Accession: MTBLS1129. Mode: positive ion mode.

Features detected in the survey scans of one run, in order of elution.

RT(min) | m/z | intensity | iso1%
0.97 | 301.644 | 1.6e4 | -
0.97 | 601.280 | 1.2e4 | 24
0.97 | 451.214 | 1.1e4 | 43
0.97 | 568.152 | 1.0e4 | 23
0.97 | 320.118 | 9.2e3 | 31
0.97 | 585.300 | 8.9e3 | 38
0.97 | 303.175 | 8.9e3 | 24
0.97 | 323.126 | 8.9e3 | -
0.97 | 432.452 | 8.2e3 | -
0.97 | 377.678 | 7.9e3 | -
0.97 | 383.135 | 7.7e3 | 27
0.97 | 447.203 | 7.6e3 | -
0.97 | 478.171 | 7.6e3 | 42
0.97 | 590.133 | 6.7e3 | -
0.97 | 443.222 | 6.5e3 | 52
0.97 | 339.095 | 5.6e3 | 18
0.97 | 369.128 | 5.0e3 | -
0.97 | 312.127 | 4.5e3 | -
0.97 | 518.222 | 4.1e3 | -
0.97 | 386.676 | 4.1e3 | 35
0.97 | 436.231 | 3.8e3 | -
0.97 | 603.306 | 3.8e3 | -
0.97 | 570.184 | 3.4e3 | 36
0.97 | 906.228 | 3.4e3 | -
0.97 | 310.149 | 3.2e3 | 39
0.97 | 555.153 | 3.1e3 | -
0.97 | 538.165 | 3.1e3 | -
0.98 | 623.260 | 1.9e4 | 24
0.98 | 385.665 | 1.7e4 | 34
0.98 | 317.115 | 1.7e4 | 16
0.98 | 200.077 | 1.5e4 | 24
0.98 | 516.189 | 1.2e4 | -
0.98 | 451.208 | 1.1e4 | 45
0.98 | 470.687 | 1.0e4 | 16
0.98 | 421.092 | 9.8e3 | 15
0.98 | 342.170 | 9.7e3 | 15
0.98 | 607.285 | 9.4e3 | 39
0.98 | 377.674 | 8.3e3 | 55
0.98 | 448.207 | 8.2e3 | 18
0.98 | 285.165 | 7.6e3 | -
0.98 | 546.722 | 7.5e3 | 47
0.98 | 154.083 | 7.5e3 | -
0.98 | 329.123 | 7.0e3 | 28
0.98 | 232.026 | 6.6e3 | -
0.98 | 286.026 | 6.5e3 | -
0.98 | 770.317 | 6.3e3 | 33
0.98 | 500.210 | 6.1e3 | 39
0.98 | 473.189 | 6.1e3 | 43
0.98 | 476.200 | 5.9e3 | -
0.98 | 438.242 | 5.7e3 | -
0.98 | 538.735 | 5.3e3 | 60
0.98 | 617.251 | 4.8e3 | 31
0.98 | 532.163 | 4.7e3 | -
0.98 | 586.161 | 4.7e3 | -
0.98 | 465.205 | 4.4e3 | 48
0.98 | 547.223 | 3.9e3 | 46
0.98 | 612.262 | 3.5e3 | 85
0.98 | 606.101 | 3.5e3 | -
0.98 | 555.163 | 3.0e3 | -
0.98 | 341.133 | 6.7e3 | -
0.98 | 454.713 | 6.2e3 | -
0.98 | 473.195 | 6.0e3 | 44
0.98 | 176.066 | 5.5e3 | -
0.98 | 218.088 | 3.5e3 | -
0.98 | 639.233 | 3.4e3 | -
0.98 | 459.199 | 3.1e3 | -
0.99 | 133.104 | 9.4e3 | -
0.99 | 309.046 | 3.8e3 | -
0.99 | 234.065 | 1.5e4 | -
0.99 | 217.056 | 7.6e3 | -
1.00 | 403.105 | 5.3e3 | -
1.00 | 300.006 | 8.6e3 | -
1.00 | 385.094 | 7.8e3 | -
1.01 | 251.052 | 3.2e3 | -
1.01 | 318.015 | 4.6e3 | -
1.01 | 251.055 | 3.8e3 | -
1.01 | 265.116 | 3.3e3 | -
1.02 | 198.940 | 1.9e4 | -
1.02 | 91.053 | 1.2e4 | -
1.02 | 231.907 | 1.2e4 | -
1.02 | 197.172 | 1.1e4 | -
1.02 | 273.951 | 9.8e3 | -
1.02 | 280.094 | 9.2e3 | -
1.02 | 101.949 | 5.3e3 | -
1.03 | 275.090 | 7.1e3 | -
1.03 | 327.055 | 3.4e3 | -
1.03 | 292.080 | 3.2e3 | -
1.04 | 359.042 | 3.1e3 | -
1.05 | 230.100 | 3.7e3 | -
1.05 | 231.904 | 3.1e3 | -
1.07 | 272.936 | 3.1e3 | -
1.08 | 224.036 | 9.3e3 | -
1.08 | 294.954 | 7.4e3 | -
1.08 | 296.090 | 6.1e3 | 18
1.08 | 229.012 | 7.7e3 | -
1.08 | 112.521 | 6.3e3 | -
1.08 | 103.516 | 5.9e3 | -
1.08 | 206.023 | 5.7e3 | 18
1.08 | 195.025 | 4.8e3 | -
1.08 | 252.029 | 3.4e3 | -
1.09 | 121.526 | 3.2e3 | -
1.10 | 189.006 | 5.1e3 | -
1.11 | 218.151 | 6.9e3 | 17
1.14 | 255.010 | 3.3e3 | -
1.15 | 218.974 | 4.1e3 | -
1.15 | 251.061 | 1.2e4 | -
1.15 | 272.936 | 3.7e3 | -
1.16 | 111.010 | 4.8e3 | -
1.16 | 236.995 | 4.0e3 | -
1.16 | 311.125 | 3.3e3 | 26
1.18 | 239.966 | 3.4e3 | -
1.18 | 280.092 | 2.2e4 | -
1.18 | 257.975 | 5.4e3 | -
1.18 | 200.126 | 5.0e3 | -
1.18 | 247.134 | 4.2e3 | -
1.18 | 126.990 | 4.0e3 | -
1.19 | 288.200 | 3.1e3 | -
1.22 | 129.979 | 3.9e3 | -
1.22 | 255.006 | 3.3e3 | -
1.22 | 202.011 | 3.2e3 | -
1.23 | 202.015 | 3.2e3 | -
1.24 | 231.907 | 5.2e3 | -
1.24 | 241.979 | 3.9e3 | -
1.24 | 255.942 | 7.6e3 | -
1.25 | 130.966 | 1.5e4 | -
1.25 | 139.987 | 4.8e3 | -
1.25 | 176.555 | 4.1e3 | -
1.25 | 153.066 | 3.0e3 | -
1.25 | 195.965 | 6.9e3 | -
1.26 | 218.148 | 1.1e4 | -
1.26 | 145.003 | 3.5e3 | -
1.26 | 273.955 | 1.1e4 | -
1.26 | 220.023 | 5.3e3 | -
1.26 | 289.927 | 3.0e3 | -
1.27 | 231.907 | 4.9e3 | -
1.28 | 290.945 | 6.7e3 | -
1.28 | 218.977 | 4.3e3 | -
1.28 | 297.108 | 4.1e3 | -
1.28 | 255.945 | 7.5e3 | -
1.28 | 357.075 | 3.7e3 | -
1.28 | 185.563 | 3.6e3 | -
1.28 | 279.910 | 3.2e3 | -
1.28 | 274.965 | 3.1e3 | -
1.29 | 215.092 | 6.6e3 | -
1.29 | 144.999 | 3.4e3 | -
1.29 | 239.966 | 3.3e3 | -
1.30 | 236.995 | 3.5e3 | -
1.33 | 279.092 | 7.4e3 | -
1.33 | 268.962 | 3.0e3 | -
1.33 | 331.958 | 3.0e3 | -
1.34 | 173.001 | 3.1e3 | -
1.34 | 213.007 | 6.3e3 | 15
1.34 | 199.553 | 5.8e3 | -
1.34 | 208.557 | 3.7e3 | -
1.35 | 203.029 | 1.1e4 | -
1.35 | 124.991 | 7.1e3 | -
1.35 | 228.072 | 6.1e3 | -
1.35 | 194.019 | 5.2e3 | -
1.35 | 398.095 | 4.0e3 | -
1.35 | 228.981 | 3.6e3 | -
1.35 | 149.046 | 3.3e3 | -
1.35 | 167.004 | 1.7e4 | -
1.35 | 313.058 | 1.7e4 | 15
1.35 | 258.041 | 1.4e4 | -
1.35 | 203.025 | 1.2e4 | -
1.35 | 93.009 | 1.2e4 | -
1.35 | 122.529 | 1.1e4 | -
1.35 | 197.029 | 1.0e4 | -
1.35 | 200.985 | 8.8e3 | -
1.35 | 429.039 | 7.5e3 | 18
1.35 | 228.069 | 7.1e3 | -
1.35 | 210.060 | 5.8e3 | -
1.35 | 350.043 | 5.6e3 | 37
1.35 | 239.069 | 5.2e3 | -
1.35 | 252.998 | 5.0e3 | -
1.35 | 191.029 | 4.7e3 | -
1.35 | 208.027 | 4.6e3 | -
1.35 | 315.093 | 4.4e3 | -
1.35 | 214.531 | 4.1e3 | -
1.35 | 399.038 | 3.9e3 | -
1.35 | 432.012 | 3.6e3 | -
1.35 | 325.999 | 3.5e3 | -
1.35 | 84.005 | 3.2e3 | -
1.35 | 499.097 | 3.1e3 | -
1.36 | 113.524 | 2.1e4 | -
1.36 | 169.047 | 1.7e4 | -
1.36 | 215.041 | 1.6e4 | -
1.36 | 102.016 | 1.3e4 | -
1.36 | 93.011 | 1.2e4 | -
1.36 | 282.982 | 1.1e4 | -
1.36 | 135.039 | 1.1e4 | -
1.36 | 515.074 | 9.3e3 | 24
1.36 | 466.985 | 8.8e3 | 19
1.36 | 157.034 | 8.4e3 | 17
1.36 | 415.022 | 8.3e3 | -
1.36 | 129.055 | 7.8e3 | -
1.36 | 353.050 | 7.5e3 | -
1.36 | 249.036 | 7.3e3 | 23
1.36 | 297.081 | 5.7e3 | -
1.36 | 248.007 | 4.8e3 | -
1.36 | 300.992 | 3.5e3 | -
1.36 | 170.080 | 3.4e3 | -
1.36 | 369.020 | 3.2e3 | -
1.36 | 451.014 | 3.1e3 | 29
1.36 | 314.970 | 1.2e4 | -
1.36 | 104.518 | 8.0e3 | -
1.36 | 111.019 | 4.5e3 | -
1.36 | 105.534 | 4.2e3 | -
1.36 | 242.008 | 3.8e3 | -
1.37 | 268.965 | 3.3e3 | -
1.40 | 236.995 | 3.5e3 | -
1.41 | 301.074 | 3.0e3 | 27
1.41 | 186.051 | 4.8e3 | -
1.43 | 215.093 | 7.0e3 | -
1.43 | 218.977 | 3.9e3 | -
1.43 | 274.968 | 3.2e3 | -
1.45 | 273.951 | 1.1e4 | -
1.46 | 272.933 | 4.5e3 | -
1.46 | 229.152 | 5.6e3 | 15
1.46 | 255.010 | 3.4e3 | -
1.47 | 307.043 | 2.1e4 | 12
1.47 | 231.910 | 4.6e3 | -
1.47 | 152.056 | 4.3e3 | -
1.48 | 111.010 | 4.8e3 | -
1.48 | 307.907 | 3.5e3 | -
1.48 | 357.076 | 3.5e3 | -
1.49 | 146.976 | 3.1e3 | -
1.52 | 141.000 | 2.1e4 | -
1.52 | 77.038 | 1.9e4 | -
1.52 | 198.939 | 1.5e4 | -
1.52 | 231.907 | 1.0e4 | -
1.52 | 100.109 | 7.5e3 | -
1.52 | 101.950 | 5.1e3 | -
1.52 | 88.023 | 5.0e3 | -
1.52 | 216.952 | 4.5e3 | -
1.52 | 317.051 | 3.9e3 | -
1.52 | 85.966 | 3.7e3 | -
1.52 | 192.938 | 3.5e3 | -
1.52 | 403.238 | 3.0e3 | -
1.53 | 257.975 | 6.4e3 | 22
1.53 | 182.985 | 4.0e3 | -
1.53 | 167.549 | 3.4e3 | -
1.53 | 218.151 | 1.1e4 | -
1.53 | 130.016 | 3.7e3 | -
1.54 | 220.166 | 3.0e3 | -
1.54 | 255.942 | 8.7e3 | -
1.55 | 146.974 | 3.1e3 | -
1.57 | 218.974 | 4.5e3 | -
1.57 | 325.916 | 3.3e3 | -
1.58 | 255.945 | 7.5e3 | -
1.58 | 156.041 | 6.8e3 | 17
1.58 | 216.089 | 3.0e3 | -
1.59 | 272.936 | 5.2e3 | -
1.59 | 132.902 | 3.2e3 | -
1.59 | 129.978 | 4.1e3 | -
1.59 | 241.976 | 3.2e3 | -
1.60 | 195.961 | 5.1e3 | -
1.60 | 145.002 | 4.0e3 | -
1.63 | 279.910 | 3.6e3 | -
1.64 | 151.034 | 5.0e3 | -
1.64 | 289.927 | 3.7e3 | -
1.65 | 241.979 | 3.4e3 | -
1.66 | 257.979 | 6.5e3 | -
1.66 | 208.943 | 3.8e3 | -
1.66 | 255.006 | 3.5e3 | -
1.67 | 236.999 | 4.1e3 | -
1.67 | 185.559 | 3.2e3 | -
1.67 | 159.969 | 9.8e3 | -
1.67 | 158.961 | 7.3e3 | -
1.67 | 112.006 | 4.9e3 | -
1.68 | 160.987 | 1.4e4 | -
1.68 | 290.086 | 4.3e3 | -
1.69 | 152.056 | 7.6e3 | -
1.69 | 130.015 | 4.1e3 | -
1.69 | 306.061 | 3.1e3 | -
1.70 | 255.942 | 7.5e3 | -
1.71 | 290.945 | 8.0e3 | -
1.71 | 257.975 | 7.0e3 | -
1.71 | 220.166 | 3.0e3 | -
1.71 | 79.018 | 7.6e3 | -
1.72 | 273.955 | 1.3e4 | -
1.73 | 118.122 | 9.4e3 | -
1.74 | 162.007 | 4.6e3 | -
1.74 | 255.010 | 3.3e3 | -
1.74 | 187.056 | 5.6e3 | -
1.75 | 203.033 | 9.1e3 | -
1.77 | 291.048 | 1.9e4 | -
1.77 | 159.027 | 9.5e3 | -
1.77 | 293.074 | 8.7e3 | 15
1.77 | 134.117 | 1.4e4 | 7
1.77 | 276.075 | 3.0e3 | -
1.78 | 123.053 | 1.2e4 | -
1.79 | 279.910 | 3.2e3 | -
1.80 | 274.965 | 3.5e3 | -
1.80 | 139.018 | 7.2e3 | -
1.80 | 432.147 | 3.6e3 | 22
1.80 | 255.010 | 3.5e3 | -
1.81 | 410.165 | 1.2e4 | 20
1.81 | 176.552 | 3.9e3 | -
1.81 | 111.011 | 3.6e3 | -
1.82 | 255.942 | 9.1e3 | -
1.82 | 164.092 | 6.1e3 | -
1.82 | 192.065 | 6.0e3 | -
1.82 | 82.014 | 3.9e3 | -
1.82 | 209.090 | 3.5e3 | -
1.83 | 194.102 | 1.3e4 | 10
1.83 | 417.207 | 6.7e3 | 46
1.83 | 257.979 | 6.5e3 | -
1.83 | 126.990 | 4.6e3 | -
1.83 | 216.086 | 4.1e3 | -
1.83 | 129.979 | 4.0e3 | -
1.83 | 146.060 | 3.9e3 | -
1.83 | 174.053 | 3.5e3 | -
1.83 | 209.094 | 3.4e3 | -
1.83 | 158.961 | 7.0e3 | -
1.84 | 218.974 | 4.0e3 | -
1.85 | 142.976 | 1.8e4 | -
1.85 | 351.164 | 1.5e4 | 34
1.85 | 70.013 | 4.5e3 | -
1.86 | 167.013 | 9.6e3 | -
1.86 | 255.945 | 8.6e3 | -
1.86 | 123.039 | 8.4e3 | -
1.86 | 184.002 | 6.8e3 | -
1.86 | 257.975 | 6.2e3 | 25
1.86 | 154.990 | 5.8e3 | -
1.86 | 202.013 | 5.2e3 | -
1.86 | 370.137 | 4.4e3 | 40
1.86 | 195.961 | 4.4e3 | -
1.86 | 173.928 | 3.2e3 | -
1.86 | 112.978 | 6.2e3 | -
1.86 | 176.554 | 4.6e3 | -
1.86 | 124.086 | 3.1e3 | -
1.87 | 136.062 | 5.0e3 | -
1.87 | 153.040 | 1.3e4 | -
1.87 | 291.068 | 5.0e3 | -
1.88 | 310.127 | 1.8e4 | -
1.88 | 333.990 | 1.3e4 | 13
1.88 | 263.071 | 7.6e3 | -
1.88 | 303.164 | 5.4e3 | -
1.88 | 233.552 | 3.6e3 | -
1.88 | 337.043 | 3.2e3 | -
1.89 | 267.029 | 2.0e4 | -
1.89 | 188.068 | 1.8e4 | 10
1.89 | 235.062 | 4.4e3 | -
1.89 | 302.001 | 2.1e4 | -
1.89 | 462.637 | 1.6e4 | 63
1.89 | 286.574 | 1.6e4 | 32
1.89 | 721.237 | 1.1e4 | 45
1.89 | 743.221 | 9.4e3 | 42
1.89 | 210.050 | 8.2e3 | -
1.89 | 665.665 | 8.0e3 | 74
1.89 | 602.165 | 7.8e3 | 43
1.89 | 580.126 | 7.7e3 | 53
1.89 | 399.138 | 7.2e3 | 38
1.89 | 657.680 | 6.4e3 | 84
1.89 | 670.101 | 5.9e3 | 29
1.89 | 567.156 | 5.6e3 | 28
1.89 | 940.236 | 5.5e3 | 45
1.89 | 756.189 | 5.2e3 | 82
1.89 | 481.616 | 4.7e3 | 58
1.89 | 748.701 | 4.6e3 | -
1.89 | 381.097 | 3.9e3 | -
1.89 | 320.560 | 3.5e3 | -
1.89 | 489.061 | 3.5e3 | -
1.89 | 415.117 | 3.4e3 | -
1.89 | 643.103 | 3.1e3 | 60
1.89 | 557.661 | 3.0e3 | -
1.90 | 467.079 | 1.9e4 | 21
1.90 | 759.198 | 1.8e4 | 36
1.90 | 572.641 | 1.6e4 | 15
1.90 | 385.084 | 1.5e4 | 16
1.90 | 453.064 | 1.3e4 | -
1.90 | 353.134 | 1.3e4 | 31
1.90 | 380.097 | 1.3e4 | 61
1.90 | 575.147 | 1.1e4 | 56
1.90 | 245.058 | 1.0e4 | -
1.90 | 556.662 | 9.3e3 | 95
1.90 | 549.157 | 7.4e3 | 55
1.90 | 578.152 | 6.6e3 | 26
1.90 | 505.029 | 6.6e3 | -
1.90 | 396.072 | 6.0e3 | 45
1.90 | 478.610 | 5.9e3 | -
1.90 | 373.105 | 5.8e3 | -
1.90 | 737.215 | 5.4e3 | -
1.90 | 708.051 | 5.2e3 | 37
1.90 | 576.136 | 5.1e3 | 32
1.90 | 473.631 | 4.9e3 | 57
1.90 | 692.075 | 4.8e3 | -
1.90 | 545.175 | 4.6e3 | 81
1.90 | 451.104 | 4.5e3 | 32
1.90 | 540.194 | 4.1e3 | -
1.90 | 553.660 | 4.1e3 | -
1.90 | 753.188 | 4.1e3 | 40
1.90 | 375.119 | 4.0e3 | 33
1.90 | 121.601 | 3.6e3 | -
1.90 | 432.109 | 3.6e3 | -
1.90 | 634.113 | 3.2e3 | -
1.90 | 649.691 | 3.2e3 | 79
1.90 | 176.037 | 3.1e3 | -
1.90 | 222.043 | 7.4e3 | -
